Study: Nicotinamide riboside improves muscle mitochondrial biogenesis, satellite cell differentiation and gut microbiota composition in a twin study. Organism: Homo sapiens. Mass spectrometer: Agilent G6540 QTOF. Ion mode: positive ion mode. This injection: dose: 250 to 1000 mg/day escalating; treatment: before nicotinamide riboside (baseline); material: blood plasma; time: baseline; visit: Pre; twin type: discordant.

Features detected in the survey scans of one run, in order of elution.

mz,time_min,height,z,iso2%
538.539,11.28,8.1e2,-,-
133.084,11.28,6.1e2,-,-
352.322,11.28,6.1e2,-,-
432.281,11.28,5.6e2,-,-
153.138,11.28,5.2e2,-,-
242.218,11.28,4.3e2,-,-
616.467,11.28,3.8e2,-,-
508.545,11.29,5.9e2,-,-
498.403,11.29,5.6e2,-,-
394.160,11.29,5.5e2,-,-
300.291,11.29,4.1e2,-,-
365.346,11.30,6.3e2,-,-
283.177,11.30,5.9e2,-,-
185.164,11.30,4.7e2,-,-
476.304,11.30,4.3e2,-,-
268.228,11.30,3.9e2,-,-
409.371,11.31,1.2e3,-,-
366.373,11.31,1.1e3,-,-
214.181,11.31,1.0e3,-,-
243.207,11.31,9.9e2,-,-
557.446,11.31,7.4e2,-,-
629.502,11.31,5.0e2,-,-
564.357,11.31,4.5e2,-,-
161.071,11.31,4.1e2,-,-
422.344,11.31,4.1e2,-,-
181.170,11.32,6.2e2,-,-
157.170,11.32,5.0e2,-,-
408.331,11.32,4.9e2,-,-
223.987,11.32,4.3e2,-,-
327.203,11.32,4.3e2,-,-
227.170,11.33,1.4e3,-,-
313.329,11.33,6.3e2,-,-
201.104,11.33,4.1e2,-,-
227.175,11.34,1.8e3,-,-
195.150,11.34,9.6e2,-,-
300.202,11.34,8.9e2,-,-
257.226,11.34,6.7e2,-,-
226.122,11.34,5.5e2,-,-
369.348,11.34,4.2e2,-,-
484.404,11.34,4.1e2,-,-
311.188,11.34,3.9e2,-,-
440.377,11.36,5.1e2,-,-
257.223,11.37,9.8e2,-,-
206.190,11.37,7.1e2,-,-
111.055,11.37,5.3e2,-,-
711.210,11.37,4.3e2,-,-
139.050,11.38,1.3e3,-,-
145.985,11.38,1.2e3,-,-
272.257,11.38,7.4e2,-,-
372.271,11.38,6.6e2,-,-
123.055,11.38,5.6e2,-,-
164.143,11.39,6.1e2,-,-
371.324,11.39,4.8e2,-,-
89.068,11.39,4.3e2,-,-
182.985,11.39,3.8e2,-,-
279.161,11.40,7.2e2,-,-
563.466,11.40,4.8e2,-,-
228.231,11.40,4.5e2,-,-
211.170,11.41,9.5e2,-,-
193.143,11.41,8.1e2,-,-
432.287,11.41,5.9e2,-,-
147.055,11.41,5.5e2,-,-
251.157,11.41,5.5e2,-,-
195.148,11.43,1.4e3,-,-
425.367,11.43,1.3e3,-,-
195.185,11.43,6.8e2,-,-
312.157,11.43,4.0e2,-,-
64.015,11.44,8.2e2,-,-
234.098,11.44,7.5e2,-,-
396.359,11.44,6.6e2,-,-
538.535,11.44,5.6e2,-,-
372.347,11.44,5.3e2,-,-
103.049,11.44,4.8e2,-,-
422.349,11.45,6.6e2,-,-
289.292,11.45,6.4e2,-,-
251.184,11.45,4.9e2,-,-
421.352,11.45,4.2e2,-,-
193.155,11.46,5.2e2,-,-
629.496,11.46,4.1e2,-,-
325.200,11.47,7.0e2,-,-
242.216,11.47,5.8e2,-,-
167.155,11.47,5.3e2,-,-
198.185,11.47,4.7e2,-,-
716.554,11.47,4.2e2,-,-
172.170,11.48,6.0e2,-,-
601.467,11.48,5.0e2,-,-
391.341,11.49,1.0e3,-,-
234.222,11.49,9.0e2,-,-
208.170,11.49,5.4e2,-,-
170.155,11.49,4.8e2,-,-
121.087,11.49,4.1e2,-,-
508.544,11.49,3.9e2,-,-
144.137,11.49,3.9e2,-,-
290.285,11.50,7.1e2,-,-
453.342,11.50,5.7e2,-,-
152.100,11.50,5.3e2,-,-
230.176,11.50,5.2e2,-,-
227.174,11.51,1.8e3,-,-
251.154,11.51,6.3e2,-,-
137.069,11.51,5.2e2,-,-
